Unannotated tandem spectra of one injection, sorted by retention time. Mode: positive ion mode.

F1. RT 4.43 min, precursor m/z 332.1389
strong (> 33 %): 245.1037, 288.1449, 332.1340 | medium (8–33 %): 203.0575, 204.0651, 205.0732, 231.0524, 231.0878 | weak (≤ 8 %): 55.0535, 56.0485, 69.0685, 70.0638, 81.0682, 84.0789, 91.0525, 93.0683, 95.0840, 120.0785, 121.0996, 135.0451, 139.0363, 139.1088, 146.0571, 163.0626, 167.0310, 176.0704, 189.0408, 191.0579, 198.0619, 203.1253, 217.0725, 227.0963, 259.1841, 268.1390, 286.1295, 312.1288

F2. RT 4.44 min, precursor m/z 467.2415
strong (> 33 %): 148.1091, 297.1385 | medium (8–33 %): 84.0791, 192.0981, 261.1179, 467.2396 | weak (≤ 8 %): 82.0635, 86.0947, 94.0631, 108.0423, 110.0693, 120.0785, 126.0889, 128.0683, 129.0996, 130.0839, 133.0861, 146.0936, 174.0878, 175.1195, 191.1146, 211.1400, 217.1295, 219.1082, 235.1392, 251.1345, 253.1493, 279.1282, 320.1892, 362.1987, 425.2307, 449.2285

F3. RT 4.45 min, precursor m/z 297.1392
strong (> 33 %): 84.0791, 150.0885, 192.0981, 255.1288, 297.1386 | medium (8–33 %): 130.0837, 195.1089, 237.1185, 279.0679 | weak (≤ 8 %): 67.0529, 69.0684, 71.0479, 81.0682, 82.0633, 84.0427, 85.0631, 86.0947, 91.0524, 95.0836, 122.0577, 126.0525, 126.0890, 128.0681, 138.0885, 144.0778, 148.1093, 152.1043, 164.0675, 164.1038, 168.0986, 191.1142, 213.1197, 259.0625, 264.0457, 279.1286, 279.2260

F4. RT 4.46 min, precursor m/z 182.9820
strong (> 33 %): 72.9357, 113.9615, 131.9717 | medium (8–33 %): 56.9414, 90.9459, 97.9669, 141.9558, 159.9661 | weak (≤ 8 %): 55.0535, 67.0531, 71.0478, 74.9514, 79.0527, 81.0682, 88.9303, 89.9381, 91.0526, 95.0476, 95.0837, 99.0417, 99.9465, 106.9406, 108.9562, 109.0995, 115.9773, 118.9405, 118.9651, 119.0834, 123.0783, 130.9641, 136.0730, 136.9509, 137.0768, 137.0938, 148.9737, 164.0678

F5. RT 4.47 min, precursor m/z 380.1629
strong (> 33 %): 121.0625, 123.0417, 149.0570 | medium (8–33 %): 84.0792 | weak (≤ 8 %): 55.0170, 67.0532, 69.0686, 70.0640, 79.0528, 86.0946, 91.0524, 93.0680, 103.0522, 105.0678, 120.0785, 131.0469, 137.0570, 143.0267, 167.0667, 169.9036, 175.0715, 232.0695, 288.6909

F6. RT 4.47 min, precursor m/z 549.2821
strong (> 33 %): 100.0738, 116.0684, 120.0785, 146.0784, 259.1600, 263.1338, 287.1544 | medium (8–33 %): 70.0638, 86.0948, 434.2196 | weak (≤ 8 %): 56.0486, 69.0687, 72.0793, 82.0637, 84.0792, 103.0522, 115.1295, 128.0680, 136.0736, 156.0624, 172.0941, 173.0889, 213.1562, 241.1504, 260.0801, 269.1424, 287.1870, 311.1346, 406.2287, 452.2079

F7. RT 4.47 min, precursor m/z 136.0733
strong (> 33 %): 91.0525 | medium (8–33 %): 136.0731 | weak (≤ 8 %): 108.0795, 118.0627

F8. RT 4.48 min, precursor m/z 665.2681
strong (> 33 %): 140.0678, 615.2326 | medium (8–33 %): 70.0638, 122.0576, 172.0361, 174.0516, 176.0672, 204.0611, 206.0768, 243.1080, 285.1172, 303.1268, 313.1115, 345.1381, 374.1425, 416.1512, 474.1554 | weak (≤ 8 %): 84.0791, 139.9482, 146.0568, 155.0148, 269.0855, 287.1340, 347.1584, 386.1385, 415.1438, 597.2207

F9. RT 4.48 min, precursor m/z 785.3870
strong (> 33 %): 84.0791, 132.0816 | medium (8–33 %): 61.0096, 70.0638, 213.1197, 288.1315, 387.1980, 573.2739 | weak (≤ 8 %): 50.9881, 60.0148, 72.0794, 79.0433, 86.0946, 110.0691, 116.0684, 172.9068, 177.1007, 260.1375, 399.1926, 448.2261, 498.7733, 513.8163, 545.2786, 670.3253, 785.3842

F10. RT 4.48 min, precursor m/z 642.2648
strong (> 33 %): 136.0731 | medium (8–33 %): 74.0586, 119.0467, 146.0574, 188.0672, 205.0931, 306.1386, 319.1223, 337.1314, 606.2446 | weak (≤ 8 %): 56.0487, 70.0638, 72.0794, 84.0427, 84.0792, 86.0945, 91.0526, 107.0468, 118.0628, 128.0681, 130.0627, 132.0780, 144.0784, 156.0328, 159.0885, 170.0564, 202.0822, 225.1001, 237.1192, 291.1260, 374.1635, 392.1735, 420.1686, 438.1783, 608.4614, 613.5926

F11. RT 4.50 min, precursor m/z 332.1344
strong (> 33 %): 245.1036, 288.1449, 332.1334 | medium (8–33 %): 203.0567, 205.0730, 231.0523, 231.0878 | weak (≤ 8 %): 55.0534, 56.0485, 67.0531, 68.9182, 69.0685, 70.0638, 84.0790, 93.0678, 95.0838, 120.0784, 121.0991, 135.0452, 167.0303, 176.0706, 178.0504, 189.0420, 189.0781, 191.0581, 204.0648, 215.0578, 217.0727, 218.0792, 227.1131, 259.1822, 268.1386, 296.2505, 312.1271, 314.1212, 314.6671

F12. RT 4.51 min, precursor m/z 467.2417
strong (> 33 %): 84.0791, 148.1092, 297.1387, 467.2361 | medium (8–33 %): 110.0690, 191.1147, 192.0982, 362.1992, 449.2309 | weak (≤ 8 %): 55.0533, 67.0529, 70.0637, 72.0796, 82.0633, 86.0947, 91.0522, 108.0419, 120.0784, 126.0890, 130.0836, 152.0677, 156.0735, 163.0828, 211.1394, 235.1390, 253.1491, 261.1188, 274.1858, 279.1284, 316.1964, 320.1901, 379.2277, 403.2261, 407.2192, 421.2359, 425.2295

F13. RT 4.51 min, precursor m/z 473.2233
strong (> 33 %): 85.0267, 473.2217 | medium (8–33 %): 60.0798, 79.0526, 84.0791, 93.0680, 107.0834, 122.0247, 130.0838, 251.1226 | weak (≤ 8 %): 55.0534, 57.0326, 58.0642, 59.0719, 67.0530, 69.0685, 70.0638, 76.0200, 81.0683, 83.0474, 91.0524, 105.0676, 107.0471, 118.0299, 121.0990, 128.0681, 131.0830, 144.0992, 148.0939, 149.0934, 158.0782, 164.0346, 167.1036, 242.1326, 274.1053, 296.1797

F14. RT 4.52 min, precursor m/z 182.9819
strong (> 33 %): 72.9357, 113.9615, 131.9717 | medium (8–33 %): 56.9414, 90.9460, 97.9670, 141.9558, 159.9660 | weak (≤ 8 %): 55.0534, 55.9336, 67.0528, 71.0476, 74.9514, 81.0682, 88.9302, 89.9382, 93.0677, 95.0475, 95.0837, 99.9461, 105.0677, 106.9407, 109.0992, 112.9543, 117.9566, 118.9403, 118.9652, 123.0780, 125.9587, 130.9639, 136.0733, 136.9508, 137.0940, 148.9742, 155.0677, 177.9755

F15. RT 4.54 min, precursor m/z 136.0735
strong (> 33 %): 91.0525 | medium (8–33 %): 136.0731 | weak (≤ 8 %): 65.0377, 118.0629, 119.0326

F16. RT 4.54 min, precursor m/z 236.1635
strong (> 33 %): 86.0947, 87.0980 | weak (≤ 8 %): 56.0486, 58.0642, 104.0685, 105.0709

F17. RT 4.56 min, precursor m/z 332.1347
strong (> 33 %): 245.1036, 288.1449, 332.1329 | medium (8–33 %): 203.0571, 204.0652, 205.0729, 227.1139, 231.0517, 231.0878 | weak (≤ 8 %): 56.0485, 67.0529, 70.0637, 81.0681, 84.0790, 86.0946, 91.0520, 94.0267, 105.0680, 134.0935, 135.0445, 139.1085, 167.0304, 176.0706, 189.0419, 189.0782, 190.0488, 191.0574, 198.0621, 199.0837, 203.1228, 217.0718, 218.0800, 229.0717, 259.1845, 268.1396, 283.1216

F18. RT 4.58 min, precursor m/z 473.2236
strong (> 33 %): 85.0267, 473.2220 | medium (8–33 %): 60.0798, 79.0526, 84.0790, 93.0679, 107.0833, 130.0838, 251.1230 | weak (≤ 8 %): 55.0534, 57.0325, 67.0530, 70.0639, 71.0476, 72.0792, 81.0681, 86.0944, 86.8947, 91.0523, 100.9269, 102.9980, 105.0679, 107.0468, 114.1312, 121.0987, 122.0245, 125.0575, 131.0836, 144.0992, 164.0347, 167.1042

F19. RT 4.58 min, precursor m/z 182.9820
strong (> 33 %): 72.9357, 113.9615, 131.9718 | medium (8–33 %): 56.9414, 90.9459, 97.9668, 141.9559, 159.9662 | weak (≤ 8 %): 55.0534, 59.9292, 67.0529, 71.0478, 74.9513, 81.0684, 88.9303, 89.9382, 93.0686, 95.0839, 99.9463, 106.9407, 108.9563, 109.0988, 112.9535, 118.9406, 118.9653, 123.0779, 130.9634, 136.0735, 136.9509, 137.0772, 137.0933, 138.1244, 147.1138, 148.9743, 155.0673, 165.0703

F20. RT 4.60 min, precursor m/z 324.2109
strong (> 33 %): 86.0947, 91.0525, 105.0680, 132.0993, 133.0986 | medium (8–33 %): 67.0530, 79.0526, 81.0684, 93.0681, 107.0835, 109.0629, 119.0834, 131.0831, 147.1140, 149.0932, 151.0728, 151.1087, 175.1085, 193.1188, 260.1954, 278.2062, 306.2012, 324.2126 | weak (≤ 8 %): 55.0534, 69.0687, 83.0476, 95.0474, 95.0837, 107.0469, 111.0783, 117.0677, 121.0989, 128.1045, 129.0675, 133.0623, 157.0981

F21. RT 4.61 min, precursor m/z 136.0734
strong (> 33 %): 91.0525 | medium (8–33 %): 136.0730 | weak (≤ 8 %): 108.0785, 118.0623, 119.0329

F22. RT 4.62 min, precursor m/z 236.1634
strong (> 33 %): 86.0947, 87.0980 | weak (≤ 8 %): 56.0486, 58.0642, 104.0685, 105.0711

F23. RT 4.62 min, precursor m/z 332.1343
strong (> 33 %): 245.1034, 288.1448, 332.1332 | medium (8–33 %): 203.0570, 204.0649, 205.0730, 231.0522, 231.0884 | weak (≤ 8 %): 55.0534, 61.9437, 63.0565, 67.0530, 69.0685, 70.0636, 81.0684, 84.0791, 91.0526, 93.0676, 94.0270, 95.0837, 105.0679, 121.0988, 131.0831, 176.0694, 189.0421, 191.0573, 203.1227, 204.0486, 219.0874, 227.1142, 229.0717, 259.1853, 268.1393

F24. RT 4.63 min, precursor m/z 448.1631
strong (> 33 %): 228.0973, 315.1276, 412.1422 | medium (8–33 %): 91.0525, 125.0446, 140.0678, 168.0626, 172.1085, 200.1030, 325.1117 | weak (≤ 8 %): 70.0639, 84.0791, 96.0425, 105.0679, 120.0786, 124.0372, 126.0527, 129.0676, 131.0466, 131.0828, 144.0783, 146.0571, 157.0852, 172.0719, 183.0735, 186.0876, 210.0875, 212.0663, 213.0744, 214.0827, 269.1234, 273.1195, 297.1170, 343.1221, 430.1526, 448.1621

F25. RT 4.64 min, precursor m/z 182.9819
strong (> 33 %): 56.9413, 72.9357, 113.9615, 131.9716 | medium (8–33 %): 90.9458, 97.9668, 136.0728, 141.9557, 159.9660 | weak (≤ 8 %): 55.0534, 55.9336, 67.0530, 69.0684, 74.9514, 81.0682, 88.9303, 93.0684, 95.0472, 95.0836, 99.9459, 106.9408, 108.9558, 109.0627, 109.0994, 115.9770, 118.9404, 118.9650, 119.0833, 123.0782, 130.9641, 136.9498, 137.0766, 137.0930, 148.9737, 164.0674, 165.0713

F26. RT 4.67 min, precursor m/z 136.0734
strong (> 33 %): 91.0524 | medium (8–33 %): 136.0730 | weak (≤ 8 %): 65.0373, 89.0629, 93.0680, 114.9445, 119.0330

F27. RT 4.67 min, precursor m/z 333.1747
strong (> 33 %): 131.0466 | medium (8–33 %): 81.0684, 100.0737, 103.0522, 125.1050, 126.0891, 140.1408, 185.1249, 203.1358, 246.1077, 289.1481 | weak (≤ 8 %): 67.0531, 69.0320, 69.0686, 71.0477, 71.8882, 79.0527, 84.0792, 91.0527, 93.0680, 95.0470, 98.0583, 105.0679, 107.0471, 107.0834, 109.0627, 117.0673, 131.0824, 133.0988, 143.1150, 144.0989, 175.9167, 204.0625, 245.1026, 260.1600, 333.1735

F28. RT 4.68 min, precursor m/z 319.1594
strong (> 33 %): 148.0728, 166.0830, 194.0775 | medium (8–33 %): 106.0630, 134.0575, 273.1541, 301.1485 | weak (≤ 8 %): 55.0533, 79.0528, 81.0680, 92.9301, 93.0682, 95.0477, 95.0835, 96.0789, 105.0679, 107.0709, 107.0836, 108.0787, 120.0781, 121.0976, 124.0734, 126.0893, 132.0779, 135.0650, 136.0735, 149.0808, 150.0873, 154.0829, 176.0673, 228.0633, 231.1446, 259.1384, 262.2304, 291.1649, 319.1590

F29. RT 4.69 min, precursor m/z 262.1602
strong (> 33 %): 111.0419, 191.1028, 227.1233 | medium (8–33 %): 67.0530, 83.0474, 109.0990, 111.0783, 135.1141, 145.0985, 153.1246, 163.1085, 181.1189, 209.1133 | weak (≤ 8 %): 55.0170, 79.0527, 81.0683, 84.9609, 85.0263, 91.0524, 93.0680, 97.0628, 107.0835, 119.0828, 121.0988, 131.0826, 141.1080, 172.8936, 173.0922, 216.0614

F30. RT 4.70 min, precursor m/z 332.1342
strong (> 33 %): 245.1035, 288.1451, 332.1336 | medium (8–33 %): 203.0570, 204.0644, 205.0733, 231.0521, 231.0884 | weak (≤ 8 %): 56.0486, 67.0530, 69.0686, 70.0635, 77.9667, 81.0683, 84.0794, 93.0682, 95.0836, 97.0995, 105.0677, 107.0832, 109.0990, 121.0987, 139.1085, 189.0419, 191.0572, 203.1239, 204.9016, 217.0733, 219.1345, 226.0957, 227.2659, 242.1101, 259.1866, 268.1390, 288.1149, 314.1228

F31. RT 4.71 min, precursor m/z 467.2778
strong (> 33 %): 84.0791, 194.1139, 467.2810 | medium (8–33 %): 82.0634, 86.0947, 124.0733, 129.0999, 138.0522, 148.1092, 196.1291, 239.1336, 297.1389, 350.2000, 362.2005 | weak (≤ 8 %): 51.9197, 56.0486, 69.0685, 70.0639, 72.0794, 110.0580, 110.0693, 126.0527, 126.0886, 128.0685, 130.0836, 138.1248, 140.0677, 152.0678, 191.1145, 192.0983, 193.1298, 209.1243, 237.1183, 320.1888, 368.2105, 450.2534

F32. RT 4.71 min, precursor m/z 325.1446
strong (> 33 %): 70.0638, 220.1037, 325.1440 | medium (8–33 %): 116.0684, 158.0780, 168.0733, 265.1241, 307.1339 | weak (≤ 8 %): 55.0534, 60.0435, 67.0530, 68.0482, 69.0686, 71.0478, 72.0794, 74.0222, 81.0683, 84.0791, 86.0946, 88.0739, 96.0425, 105.0679, 112.0736, 125.0684, 132.0990, 133.0984, 151.0473, 178.0943, 180.0738, 202.0939, 203.0774, 238.1153, 247.1139, 248.0980, 283.1342

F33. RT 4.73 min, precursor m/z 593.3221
strong (> 33 %): 285.1540, 343.1583, 344.1657, 593.3211 | medium (8–33 %): 136.0731, 164.0674, 211.1188, 212.1264, 225.1342, 271.1387, 468.2394, 469.2473 | weak (≤ 8 %): 55.0534, 65.9245, 83.0839, 108.0785, 120.0784, 121.0863, 126.0888, 134.0938, 166.0835, 179.0905, 180.0983, 224.1251, 226.1414, 239.1477, 265.1288, 269.1229, 270.1308, 283.1384, 284.1459, 299.1698, 301.1486, 325.1474, 329.1446, 345.1667

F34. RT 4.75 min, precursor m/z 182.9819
strong (> 33 %): 72.9357, 113.9615, 131.9717 | medium (8–33 %): 56.9413, 90.9459, 97.9669, 98.9823, 118.9651, 141.9557, 159.9659 | weak (≤ 8 %): 67.0531, 69.0685, 71.0476, 74.9512, 79.0525, 81.0684, 83.0471, 85.0633, 87.0489, 88.9305, 89.9382, 95.0837, 106.9408, 107.0834, 107.9482, 108.9570, 109.0987, 118.9400, 119.0836, 123.0783, 127.0131, 130.9641, 136.0729, 136.9509, 141.9814, 148.9740

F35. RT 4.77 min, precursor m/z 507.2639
strong (> 33 %): 85.0268, 507.2633 | medium (8–33 %): 60.0798, 81.0683, 91.0524, 93.0681, 119.0832, 126.0195, 144.0992, 221.1497, 382.2502 | weak (≤ 8 %): 55.0534, 57.0326, 67.0531, 79.0525, 84.0790, 95.0836, 97.0630, 105.0679, 107.0835, 108.0091, 109.0991, 111.0784, 117.0678, 121.0992, 123.0780, 133.0984, 137.0938, 143.0827, 159.1136, 161.1296, 175.1446, 185.1284, 203.1391, 381.2677, 489.2863

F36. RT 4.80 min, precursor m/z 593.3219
strong (> 33 %): 285.1540, 343.1583, 344.1658, 593.3212 | medium (8–33 %): 136.0731, 164.0672, 211.1188, 212.1267, 225.1341, 271.1385, 468.2393, 469.2473 | weak (≤ 8 %): 55.0533, 65.9207, 65.9245, 83.0840, 108.0786, 120.0787, 121.0865, 126.0885, 134.0936, 162.0884, 166.0822, 179.0906, 180.0984, 224.1259, 226.1420, 265.1284, 269.1232, 270.1307, 283.1385, 284.1453, 299.1698, 301.1487, 325.1464, 345.1670

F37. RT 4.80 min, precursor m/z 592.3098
strong (> 33 %): 343.1581, 344.1616, 592.3088 | medium (8–33 %): 136.0731, 164.0674, 211.1187 | weak (≤ 8 %): 120.0785, 122.0574, 137.0767, 162.0881, 165.0712, 180.0984, 212.1228, 224.1256, 225.1341, 226.1381, 239.1493, 265.1269, 269.1231, 270.1278, 283.1385, 284.1430, 285.1535, 299.1335, 466.2249, 467.2306, 468.2363

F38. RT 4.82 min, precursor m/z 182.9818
strong (> 33 %): 72.9357, 113.9615, 131.9718 | medium (8–33 %): 56.9414, 90.9458, 98.9823, 141.9559, 159.9661 | weak (≤ 8 %): 57.0326, 57.0690, 59.9296, 67.0534, 69.0687, 71.0478, 74.9514, 81.0685, 85.0627, 88.9302, 89.9381, 95.0835, 97.0859, 97.9670, 99.9460, 108.9562, 118.9408, 118.9653, 119.0827, 123.0778, 127.0130, 130.9641, 148.9743, 155.0440

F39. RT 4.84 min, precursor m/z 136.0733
strong (> 33 %): 91.0525 | medium (8–33 %): 136.0730 | weak (≤ 8 %): 71.0333, 108.0788, 118.0630, 119.0331, 126.9540

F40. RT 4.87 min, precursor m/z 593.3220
strong (> 33 %): 285.1540, 343.1581, 344.1657, 593.3212 | medium (8–33 %): 136.0731, 164.0673, 211.1189, 212.1265, 225.1341, 271.1386, 468.2396, 469.2476 | weak (≤ 8 %): 55.0534, 65.9245, 83.0838, 108.0786, 120.0786, 121.0861, 126.0887, 134.0935, 166.0825, 179.0903, 180.0983, 224.1268, 226.1410, 239.1499, 265.1281, 269.1225, 270.1307, 283.1385, 284.1462, 299.1697, 325.1498, 329.1431, 345.1669

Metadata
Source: Mus musculus
Acquired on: Q Exactive
Run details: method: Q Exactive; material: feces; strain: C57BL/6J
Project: Hyperglycemic Gut Antibiotic Resilience
Tags: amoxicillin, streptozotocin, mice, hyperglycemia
